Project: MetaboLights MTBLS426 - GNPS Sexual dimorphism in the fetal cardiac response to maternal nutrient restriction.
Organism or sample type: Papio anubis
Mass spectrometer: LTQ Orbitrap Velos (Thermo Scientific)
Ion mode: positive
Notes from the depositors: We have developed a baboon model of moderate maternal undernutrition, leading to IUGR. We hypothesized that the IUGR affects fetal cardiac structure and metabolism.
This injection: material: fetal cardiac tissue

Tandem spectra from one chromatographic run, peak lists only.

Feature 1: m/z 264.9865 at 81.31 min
133.090	39
135.125	5
137.179	6
172.154	12
179.174	8
193.163	21
205.187	6
207.084	17
222.173	7
223.174	6
229.224	8
246.240	11
247.259	100
248.205	10

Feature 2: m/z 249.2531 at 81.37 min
118.078	34
132.080	100
161.072	2
175.112	3
176.122	7
221.112	2
231.130	10

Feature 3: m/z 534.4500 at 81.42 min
310.322	12
349.841	10
434.268	18
449.168	12
472.870	16
474.361	32
475.113	30
488.828	12
492.321	25
498.585	10
499.498	13
501.385	13
516.605	100
517.486	53

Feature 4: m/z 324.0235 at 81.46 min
222.976	20
264.003	47
264.987	100

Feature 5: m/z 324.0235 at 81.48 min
167.147	11
169.216	13
181.160	15
221.141	11
239.028	9
264.066	68
265.061	89
266.211	58
267.208	10
268.283	10
282.351	47
296.316	8
306.332	100
307.351	65

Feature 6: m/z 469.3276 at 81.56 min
171.146	6
329.291	100
330.274	6
381.318	4
407.478	7
409.249	47
410.301	22
411.260	16
425.282	5
433.427	9
451.441	40
452.444	63
460.335	11
460.981	6

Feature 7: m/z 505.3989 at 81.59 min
209.258	19
351.659	24
363.393	20
370.671	27
396.472	31
445.206	100
447.371	81
459.771	20
461.401	23
463.565	18
478.452	24
488.564	66
489.433	23
496.781	89

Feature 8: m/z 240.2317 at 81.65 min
150.027	7
164.153	8
170.125	6
179.112	12
180.180	64
181.021	100
182.071	100
198.169	16
199.097	17
200.044	16
204.161	11
212.138	18
222.190	68
223.184	27

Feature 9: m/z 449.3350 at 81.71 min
99.095	18
142.172	20
289.234	30
290.255	37
291.181	32
308.335	19
309.183	13
365.164	11
389.275	37
391.294	66
405.401	13
407.329	12
431.489	100
433.367	13

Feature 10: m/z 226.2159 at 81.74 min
100.118	24
106.011	5
138.033	12
139.115	8
166.126	100
168.187	7
169.110	9
180.175	21
181.198	6
183.991	14
184.859	12
191.213	14
208.221	52
209.233	26

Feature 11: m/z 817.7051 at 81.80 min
183.971	100
185.074	25
186.091	10
533.560	4
634.709	7
676.831	9
694.768	4
733.293	6
757.540	17
758.637	51
759.721	9
774.607	7
799.830	42
800.782	5

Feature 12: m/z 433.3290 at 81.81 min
98.984	100
138.001	7
149.023	61
160.844	7
179.026	11
208.953	24
210.950	34
230.058	5
322.006	6
344.305	6
375.185	6
380.232	6

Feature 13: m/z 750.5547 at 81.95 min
361.431	29
364.366	28
387.324	21
390.378	100
392.459	13
484.426	4
609.813	13
626.708	43
627.819	4
690.660	5
707.732	18
708.349	3
732.765	32
733.736	4

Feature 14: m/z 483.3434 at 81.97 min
329.383	17
343.249	17
381.407	10
395.338	9
398.015	10
423.308	80
425.343	27
426.220	13
437.530	9
447.473	10
451.725	13
465.374	100
466.552	55
474.804	43

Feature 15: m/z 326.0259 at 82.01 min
163.153	4
212.229	12
239.138	4
263.239	10
265.928	100
267.027	36
267.965	10
269.298	5
280.254	7
281.304	8
283.250	5
284.180	8
308.283	54
309.285	16

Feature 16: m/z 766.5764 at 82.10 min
183.985	80
378.414	4
467.399	4
480.251	5
495.570	6
521.646	4
523.600	5
526.483	9
625.614	100
706.708	12
707.612	73
723.684	17
748.798	8
749.726	12

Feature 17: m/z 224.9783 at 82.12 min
100.120	5
124.089	4
152.920	6
156.202	4
164.977	15
165.863	8
179.132	63
180.000	3
183.120	18
183.999	34
189.174	13
190.166	3
193.218	4
207.130	100

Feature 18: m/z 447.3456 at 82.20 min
85.034	25
99.127	22
141.013	87
148.924	7
289.090	100
307.170	38
429.469	3

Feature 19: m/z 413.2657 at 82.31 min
171.047	7
189.082	3
301.203	100
302.212	8
313.213	2
353.371	7
355.404	3
395.458	18
396.469	3

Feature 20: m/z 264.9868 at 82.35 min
207.003	3
221.992	9
222.976	100
223.978	74
224.979	28
247.971	2
264.986	51

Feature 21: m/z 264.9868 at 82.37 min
109.042	7
133.138	54
134.078	8
149.040	9
153.018	10
155.131	9
163.111	15
181.039	19
205.215	31
206.998	24
229.099	13
246.246	11
247.266	100
248.031	13

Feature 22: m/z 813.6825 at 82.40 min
184.034	100
185.009	4
528.434	4
629.772	2
673.771	15
728.823	2
753.850	11
754.883	14
755.795	11
770.795	3
771.727	15
794.920	3
795.943	22
797.002	5

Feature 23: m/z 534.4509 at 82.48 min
137.126	8
292.239	8
328.158	9
361.198	11
395.401	9
474.330	51
475.139	42
476.338	11
477.440	14
498.404	12
499.445	22
516.428	100
517.524	54
526.410	9

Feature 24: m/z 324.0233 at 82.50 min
222.976	18
264.003	43
264.987	100

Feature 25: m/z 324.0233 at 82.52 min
178.072	18
179.077	10
181.205	10
210.246	23
239.046	16
249.261	6
264.071	26
265.129	35
266.213	7
280.275	19
289.355	6
305.315	24
306.319	100
307.256	17

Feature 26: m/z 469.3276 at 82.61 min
171.040	10
329.215	100
330.348	14
337.359	5
359.231	5
395.321	7
409.298	68
410.316	16
411.261	13
427.473	12
439.725	9
451.348	66
452.470	81
460.812	14

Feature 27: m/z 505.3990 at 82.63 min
363.333	8
387.338	8
389.404	7
423.227	8
445.389	35
447.368	32
459.563	9
461.476	13
469.509	15
471.416	7
487.522	100
488.427	28
496.016	7
497.233	26

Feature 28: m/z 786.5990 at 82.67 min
183.999	100
184.945	3
502.599	2
645.596	6
725.957	2
727.352	11
728.565	2
741.944	2
743.655	7
767.902	5
768.963	3

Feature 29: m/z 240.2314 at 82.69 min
123.087	5
135.167	6
142.012	6
152.115	25
177.033	5
180.993	100
182.013	87
196.207	7
196.940	10
197.888	13
199.055	9
199.912	5
212.206	4
223.186	38

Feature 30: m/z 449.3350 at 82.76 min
85.091	13
142.161	38
289.079	15
290.234	66
291.136	59
308.295	38
389.414	39
391.349	59
403.326	12
407.493	12
413.431	12
419.452	16
431.508	100
432.288	14

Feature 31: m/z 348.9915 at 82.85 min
102.046	66
191.118	59
210.838	63
288.983	100

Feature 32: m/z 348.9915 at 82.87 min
195.115	20
213.185	7
233.117	5
278.951	6
288.868	5
291.015	37
304.290	7
307.202	6
313.251	12
321.160	12
330.658	14
331.400	100
332.345	25
340.850	7

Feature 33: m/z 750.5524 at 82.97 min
361.319	30
364.331	18
365.372	5
385.359	3
387.383	11
390.337	100
392.452	15
609.669	13
626.699	32
627.644	4
692.453	4
707.709	10
732.679	23
733.622	2

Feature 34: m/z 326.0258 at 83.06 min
154.081	8
182.039	9
232.210	12
237.058	6
264.187	10
266.104	100
267.066	50
268.172	14
281.194	7
283.939	7
294.308	10
307.316	23
308.346	66
309.255	42

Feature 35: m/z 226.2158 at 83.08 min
71.969	16
100.124	30
124.153	27
141.050	20
166.128	100
167.112	94
168.017	8
180.200	21
181.081	13
184.185	8
184.973	25
199.196	39
208.164	67
209.129	25

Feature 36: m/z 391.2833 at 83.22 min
71.013	12
113.021	27
148.959	100
166.975	25
261.033	13
277.973	3
279.180	94
373.451	5

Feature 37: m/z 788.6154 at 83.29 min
183.986	100
184.950	7
524.540	3
647.611	7
729.589	34
730.573	3
770.149	2
770.806	10
771.623	5

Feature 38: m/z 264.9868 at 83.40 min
207.002	4
221.993	8
222.977	100
223.978	75
224.979	29
247.971	2
264.986	53

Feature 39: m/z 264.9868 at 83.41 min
121.130	4
132.171	9
133.122	32
134.000	5
165.126	5
181.179	11
207.261	5
209.176	4
219.093	5
221.203	11
229.239	5
237.161	8
246.302	6
247.219	100

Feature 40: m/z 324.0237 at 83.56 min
177.095	11
210.080	23
221.130	14
225.248	7
264.126	28
265.057	30
266.132	13
278.298	14
279.184	15
282.172	11
296.325	11
305.239	56
306.302	100
307.239	16

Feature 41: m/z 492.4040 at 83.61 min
361.123	14
381.197	8
407.392	15
429.425	10
432.239	21
433.317	13
434.498	41
435.532	16
456.389	9
474.467	100
475.418	52
476.131	10
483.324	9
484.205	18

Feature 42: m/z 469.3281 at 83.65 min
213.103	15
329.190	100
330.192	11
365.111	6
409.452	27
410.378	10
411.406	7
425.243	6
430.372	6
433.385	8
450.469	8
451.444	62
452.395	59
460.739	10

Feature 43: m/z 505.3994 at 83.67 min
225.230	8
351.350	6
388.423	9
403.485	6
431.393	7
443.390	8
445.282	39
447.288	10
461.160	8
463.443	7
487.503	100
488.505	22
496.875	15
497.486	15

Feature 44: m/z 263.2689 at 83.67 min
132.138	100
138.000	4
162.000	3
162.995	3
179.027	6
205.006	12
220.975	10
222.976	41
245.226	3

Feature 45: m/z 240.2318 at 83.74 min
100.133	66
150.079	19
152.048	11
179.084	13
180.189	68
181.096	100
181.957	95
182.869	14
197.121	10
198.123	11
200.049	10
205.186	14
222.135	85
223.113	22

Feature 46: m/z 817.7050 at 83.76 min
184.008	100
185.126	19
186.068	5
632.719	4
671.695	4
676.633	8
694.661	4
757.695	21
758.635	48
759.547	7
774.559	10
775.706	4
799.822	34
800.804	12

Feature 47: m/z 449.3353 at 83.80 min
85.090	16
141.085	25
142.097	18
289.311	18
290.272	45
291.236	36
309.245	20
389.403	30
390.326	14
391.264	54
407.341	15
413.424	17
431.398	100
432.332	20

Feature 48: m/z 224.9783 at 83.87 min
108.904	1
138.000	5
151.123	1
162.000	2
164.922	1
166.957	11
166.978	1
179.027	1
183.113	2
196.966	3
207.150	1
207.185	1
207.976	1
224.979	100

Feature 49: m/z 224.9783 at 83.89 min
122.166	6
124.072	4
150.933	16
158.150	9
161.149	4
165.208	39
168.166	5
179.167	70
183.165	23
184.060	27
189.203	22
190.086	6
193.050	5
207.207	100

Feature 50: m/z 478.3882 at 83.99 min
387.939	15
393.268	21
405.408	17
416.137	14
418.416	30
419.257	23
420.246	52
421.309	19
434.486	13
436.963	13
442.361	15
459.521	22
461.410	100
469.754	45

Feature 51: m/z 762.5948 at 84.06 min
184.031	100
185.008	13
186.112	6
506.550	3
621.835	15
628.121	3
638.753	3
677.548	6
702.826	6
704.008	3
719.590	8
720.754	5
744.946	16
745.897	7

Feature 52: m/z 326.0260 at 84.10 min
195.120	12
241.200	15
265.194	22
266.068	100
267.210	50
268.055	8
281.342	11
283.708	8
284.344	13
289.272	14
293.269	7
307.314	40
309.327	30
318.312	17

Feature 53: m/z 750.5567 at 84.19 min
184.040	6
359.375	5
361.326	23
364.343	22
387.362	11
390.310	100
392.337	11
609.525	10
626.720	45
646.603	3
652.688	4
692.598	4
707.677	9
732.667	20

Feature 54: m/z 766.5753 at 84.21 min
184.030	90
406.435	5
467.507	6
480.479	5
521.588	4
523.727	6
526.480	11
625.600	94
642.760	7
706.601	5
707.620	100
723.430	13
748.716	16
749.710	19

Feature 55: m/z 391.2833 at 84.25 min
71.051	10
113.078	23
148.961	100
166.980	22
261.234	9
279.175	80
373.394	6

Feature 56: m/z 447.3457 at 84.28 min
83.062	3
85.091	26
99.032	19
141.045	83
148.929	8
289.086	100
307.175	36
429.262	5

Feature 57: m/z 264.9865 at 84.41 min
207.003	4
221.992	9
222.977	100
223.978	75
224.979	30
247.972	3
264.987	72

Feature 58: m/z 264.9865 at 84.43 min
123.049	13
132.165	10
133.151	49
180.094	11
183.171	17
193.089	15
205.186	22
207.082	21
208.127	11
222.280	17
225.152	9
229.285	13
247.274	100
248.169	18

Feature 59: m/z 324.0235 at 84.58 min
222.977	20
264.003	42
264.987	100

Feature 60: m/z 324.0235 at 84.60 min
178.179	17
179.117	32
259.283	13
264.248	66
265.105	35
266.153	15
278.223	14
279.283	12
282.271	34
288.173	27
296.304	15
305.337	63
306.282	100
307.237	31

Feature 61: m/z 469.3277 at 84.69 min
329.266	100
330.354	13
339.244	7
341.165	4
384.376	5
395.397	4
409.449	34
410.406	14
411.288	13
430.519	11
433.429	6
451.461	51
452.466	58
460.856	9

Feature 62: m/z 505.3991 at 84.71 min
221.232	18
231.126	17
404.109	24
443.532	24
445.489	84
446.469	60
447.330	56
459.507	26
461.531	26
462.381	31
463.506	26
469.453	28
488.421	74
497.283	100

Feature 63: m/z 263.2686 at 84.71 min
132.138	100
138.001	3
146.154	3
162.996	3
179.027	3
204.974	3
205.006	11
220.975	12
222.976	37
245.225	3

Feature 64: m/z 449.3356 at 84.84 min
85.036	21
141.103	72
142.114	32
289.286	45
290.210	80
291.232	42
308.268	21
309.266	26
389.291	38
390.203	16
391.335	58
408.352	12
431.451	100
432.472	30

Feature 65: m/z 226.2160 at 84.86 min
86.091	36
121.975	8
141.183	18
154.189	8
166.104	42
180.185	42
181.203	18
183.220	11
184.129	22
185.010	10
190.232	6
208.237	100
209.212	25
210.108	29

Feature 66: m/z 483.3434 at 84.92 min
171.103	11
227.210	11
295.074	13
301.241	11
327.359	11
329.272	16
399.225	12
423.323	33
424.342	10
425.209	34
439.323	10
465.539	100
466.527	53
475.102	33

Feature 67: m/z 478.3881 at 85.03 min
335.887	11
337.293	12
347.341	11
404.428	12
416.345	9
418.451	21
419.227	20
420.367	30
421.424	17
434.333	18
435.494	9
451.535	10
460.562	100
461.529	53

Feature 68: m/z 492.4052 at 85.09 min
270.316	40
336.282	12
366.373	14
392.871	28
430.337	21
431.168	13
432.236	17
433.401	15
435.380	12
447.501	16
450.344	14
474.552	100
475.380	44
483.817	37

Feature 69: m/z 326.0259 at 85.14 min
182.214	15
223.257	7
239.167	9
251.228	6
266.073	100
267.103	38
268.251	18
280.295	12
282.104	21
284.180	26
291.354	7
293.305	11
308.307	98
316.118	7

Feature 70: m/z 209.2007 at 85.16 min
109.111	8
125.099	6
127.097	5
133.158	5
135.152	6
137.077	6
149.146	26
163.934	6
165.173	5
168.034	14
182.208	20
191.195	100
192.183	5
193.139	8

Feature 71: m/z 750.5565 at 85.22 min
359.375	4
364.332	35
365.373	5
387.402	13
390.361	100
392.402	10
578.583	3
609.744	9
626.854	50
627.798	6
665.664	4
690.732	6
707.649	22
732.782	25

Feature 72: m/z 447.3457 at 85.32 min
85.047	25
99.044	17
141.071	83
148.953	8
289.085	100
307.193	38
429.457	3
431.217	3

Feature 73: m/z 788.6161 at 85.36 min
184.015	100
185.050	4
647.666	3
728.703	4
729.673	27
730.722	2
745.712	3
770.858	7
771.813	3

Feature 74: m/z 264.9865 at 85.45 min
207.003	3
221.992	7
222.977	100
223.978	72
224.979	28
247.972	3
264.986	72

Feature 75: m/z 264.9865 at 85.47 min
107.132	5
121.139	6
123.109	6
133.142	9
137.124	9
163.160	7
165.146	7
181.128	7
205.190	24
206.877	16
223.251	9
224.066	5
246.272	13
247.310	100

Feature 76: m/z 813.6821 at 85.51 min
184.011	100
185.026	4
529.382	3
557.535	3
571.632	4
672.711	3
673.721	14
691.735	3
753.564	6
754.698	18
755.646	15
771.047	4
771.693	9
795.784	35

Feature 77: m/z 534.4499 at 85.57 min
263.226	15
312.222	18
446.690	19
449.328	22
449.947	21
452.391	14
461.105	17
474.232	26
475.410	40
476.440	31
477.194	19
498.298	21
516.561	100
517.475	50

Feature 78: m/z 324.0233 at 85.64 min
179.121	26
180.033	11
210.094	12
224.172	15
239.140	11
244.252	13
263.143	20
264.109	64
265.026	51
266.146	27
277.198	26
305.246	100
306.358	100
307.269	14

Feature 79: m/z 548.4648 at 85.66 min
264.330	9
305.339	18
306.321	26
472.508	9
475.533	61
485.470	10
488.227	26
489.374	24
490.551	36
506.250	10
530.566	100
531.495	62
539.343	9
540.084	25

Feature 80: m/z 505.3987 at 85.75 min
377.360	8
385.307	9
399.332	10
417.411	16
420.445	8
444.732	11
445.448	11
446.336	16
447.300	39
469.563	14
487.459	100
488.490	20
496.364	20
497.359	25

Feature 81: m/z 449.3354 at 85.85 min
91.893	27
138.000	39
149.024	68
153.981	26
159.990	26
179.028	100
219.027	28
219.754	27
316.160	27

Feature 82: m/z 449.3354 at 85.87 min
85.022	18
141.031	41
142.153	44
289.197	17
290.251	41
291.140	66
308.271	17
309.185	22
388.763	18
389.443	42
391.270	51
403.224	14
431.467	100
432.206	19

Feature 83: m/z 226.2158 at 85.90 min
72.058	21
100.115	19
136.158	12
148.049	16
152.084	12
166.095	100
167.132	15
168.154	14
181.061	20
185.060	8
190.182	9
193.179	8
208.268	62
209.140	52

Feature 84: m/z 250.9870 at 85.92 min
223.976	18
241.987	90
250.988	100

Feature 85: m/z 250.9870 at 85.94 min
121.102	8
133.080	7
137.059	17
163.197	10
167.201	20
173.205	13
190.153	12
191.225	18
193.096	6
209.227	18
215.261	29
223.192	9
224.119	6
233.196	100

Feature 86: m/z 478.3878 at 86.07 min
180.884	9
328.224	9
340.398	10
392.776	14
417.658	16
418.385	20
419.372	33
420.414	29
421.316	20
432.514	14
443.152	14
460.397	100
461.537	69
462.356	13

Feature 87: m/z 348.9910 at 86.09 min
95.085	45
106.870	41
107.888	47
112.076	100
123.081	74
123.116	55
125.949	43
138.000	77
187.886	49
329.968	42
342.861	42

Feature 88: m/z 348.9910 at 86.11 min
137.089	7
187.015	7
195.194	10
197.157	6
235.188	8
243.281	13
247.236	8
261.317	16
264.271	10
290.153	8
291.298	38
307.300	7
331.343	100
332.174	8

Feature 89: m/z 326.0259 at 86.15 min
222.994	3
223.978	6
224.979	33
266.005	42
266.989	100

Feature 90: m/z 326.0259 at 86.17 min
123.149	9
182.177	13
199.174	10
237.132	9
265.139	17
265.989	100
266.984	42
268.226	10
269.212	17
270.128	9
284.151	11
307.297	25
308.299	71
309.298	28

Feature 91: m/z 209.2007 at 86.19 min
85.089	7
97.021	2
99.133	8
110.070	4
127.077	2
138.099	3
149.155	44
151.152	19
153.194	3
167.187	9
168.069	18
181.167	2
182.200	7
191.094	100
